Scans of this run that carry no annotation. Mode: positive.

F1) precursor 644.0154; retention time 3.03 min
Ion m/z: 104.0653,190.9547,196.9602,205.0491,213.0807,214.1654,248.9826,253.1008,307.2014,342.1154,359.1216,377.1281,378.9500,390.9790,430.4570,478.5648,496.1213,511.5771,513.2761,518.8287,544.4019,553.3835,561.8672,562.9572,580.5343,601.9365,640.8528,644.0111
Abund: 8,7,9,7,7,7,11,7,8,7,8,11,13,7,8,13,8,11,7,8,7,9,8,11,7,8,7,100

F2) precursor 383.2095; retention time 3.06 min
Ion m/z: 95.0916,160.0803,165.0734,172.0928,184.0903,195.0892,195.9523,200.1201,216.9812,258.0875,259.1332,260.0952,260.1295,261.1346,289.1693,293.1581,301.0008,313.2074,318.6547,323.1113,330.0733,336.2852,338.0253,350.6732,351.6690,360.2490,381.1443,383.2080
Abund: 5,5,5,9,10,5,6,7,5,5,91,5,38,12,5,6,5,7,5,5,6,7,6,5,5,6,6,100

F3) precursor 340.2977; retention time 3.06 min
Ion m/z: 117.9971,118.0884,145.1054,152.0478,165.1098,182.1015,183.1563,199.7856,208.0637,217.0633,219.0186,237.1662,248.1240,251.2062,261.0312,269.1060,271.0848,272.0140,296.1862,301.0738,312.0994,316.1790,319.0276,324.9555,331.2164,332.1246,338.1136,340.2979
Abund: 8,5,6,6,6,7,7,13,10,6,6,7,6,6,6,6,6,11,7,6,6,6,9,6,16,8,27,100

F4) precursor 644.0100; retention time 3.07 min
Ion m/z: 194.1729,202.0185,291.0997,303.0461,303.1263,341.9453,386.1723,387.3677,423.0274,459.1576,462.1506,471.6953,479.0333,492.5157,501.0916,514.2014,515.1888,560.4535,563.4626,566.4896,569.9001,575.2933,578.0347,583.0775,603.8876,627.2397,640.3857,644.0076
Abund: 7,8,7,9,11,7,8,8,9,9,8,8,7,9,8,14,7,8,13,7,8,8,8,8,9,8,8,100

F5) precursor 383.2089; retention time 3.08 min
Ion m/z: 99.9985,112.0920,126.0703,146.0860,171.0914,173.1333,181.0793,186.1068,187.0937,200.1201,201.1089,214.1360,220.1404,229.9634,244.1113,250.1365,258.1262,259.0824,259.1327,260.0688,260.1303,261.1307,282.8947,285.9515,313.2087,339.1139,359.0294,383.2090
Abund: 8,6,6,5,7,5,8,12,7,13,6,9,7,7,11,7,15,15,100,8,45,11,6,9,7,7,6,76

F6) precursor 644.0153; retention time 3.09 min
Ion m/z: 160.1301,187.1093,208.1141,244.1770,247.1109,318.1653,332.1220,344.1646,354.0805,384.9018,387.2010,387.9887,406.0851,418.0507,453.1651,468.1576,512.0427,521.2325,560.3999,563.1031,563.4535,581.1722,589.4622,594.8418,618.7828,635.7815,636.8072,644.0108
Abund: 7,7,10,8,7,7,6,6,6,7,7,7,7,10,8,8,8,7,9,7,9,9,7,7,8,9,7,100

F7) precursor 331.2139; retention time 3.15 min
Ion m/z: 87.1052,95.0176,107.0592,110.0415,116.0764,124.0805,149.0657,185.1202,202.8932,226.0609,241.0480,247.0628,249.0668,250.0631,254.0277,255.2184,256.1078,263.0638,281.0552,303.0719,306.9689,309.0474,309.1047,312.2568,315.1036,322.0775,329.1425,329.1942
Abund: 23,26,40,30,23,34,49,23,23,39,29,33,27,34,40,29,29,27,25,26,31,44,24,33,36,36,25,100

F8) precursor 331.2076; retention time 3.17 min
Ion m/z: 76.9306,99.9899,121.0653,124.0913,135.0819,149.0642,188.1275,197.0858,201.9129,222.9869,237.9789,249.0360,250.9561,255.1159,271.1486,272.2011,283.1710,284.9900,286.1294,304.9897,306.0096,308.2161,308.3504,314.1995,318.2625,320.0495,329.1709,331.2117
Abund: 7,9,8,7,8,14,7,10,6,7,7,8,9,9,8,8,9,8,8,8,7,11,6,8,7,7,7,100

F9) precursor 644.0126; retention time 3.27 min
Ion m/z: 179.0738,181.9809,247.0361,261.1635,265.0731,305.0949,311.1276,319.0633,346.0523,368.0135,392.3372,395.0193,396.6910,407.2325,409.7173,413.9969,425.7026,480.5298,489.3252,497.0663,516.2642,538.7128,579.1037,623.3458,641.0001,641.5742,642.0002,644.0132
Abund: 10,10,9,9,9,9,9,11,11,10,11,9,9,9,9,11,11,10,10,10,10,13,10,10,11,12,9,100

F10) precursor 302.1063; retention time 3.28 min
Ion m/z: 86.1021,91.0612,141.0813,147.0793,156.0662,162.0593,180.1036,186.0093,188.0729,199.1287,201.1390,214.0886,217.1266,226.1010,226.9344,228.1040,242.9563,245.1181,256.0969,257.1323,265.1433,282.2561,283.1096,284.0901,285.1267,287.1163,291.0968,302.1067
Abund: 9,10,9,9,11,10,18,11,11,9,10,10,10,10,9,26,10,13,29,26,11,9,11,13,15,9,10,100

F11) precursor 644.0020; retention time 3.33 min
Ion m/z: 86.1093,177.0690,189.0604,200.1400,274.8789,320.6736,350.1532,351.0562,367.9670,381.1563,401.2396,413.0145,501.5362,518.5566,535.1832,542.1079,543.5842,545.2836,545.9711,553.9644,563.7343,579.3961,580.0579,589.3952,589.6547,592.2488,641.3330,644.0114
Abund: 9,6,6,6,7,8,8,7,7,8,6,11,6,12,7,9,7,7,6,7,6,6,6,8,6,7,6,100

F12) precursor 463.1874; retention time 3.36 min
Ion m/z: 140.0440,140.0973,145.0662,147.0937,156.0753,158.0345,160.1341,161.1381,186.1012,225.1485,229.1070,231.0923,248.0841,272.1256,276.1178,299.1402,305.3802,367.6848,380.2115,399.1916,422.3470,424.1904,427.2743,433.3261,439.0888,461.1760,461.3404,463.1842
Abund: 8,9,13,8,13,8,10,11,9,9,11,9,11,15,10,14,8,10,9,9,8,9,10,11,10,16,8,100

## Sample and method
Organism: Homo sapiens
MS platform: impact
Study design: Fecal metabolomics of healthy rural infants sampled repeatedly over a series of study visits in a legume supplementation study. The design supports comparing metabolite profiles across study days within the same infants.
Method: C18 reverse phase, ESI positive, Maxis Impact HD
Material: feces
Time: day 6
Clinical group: healthy
Extract: ethanol-water (9:1)
Project: Malawi Legume Study
MassIVE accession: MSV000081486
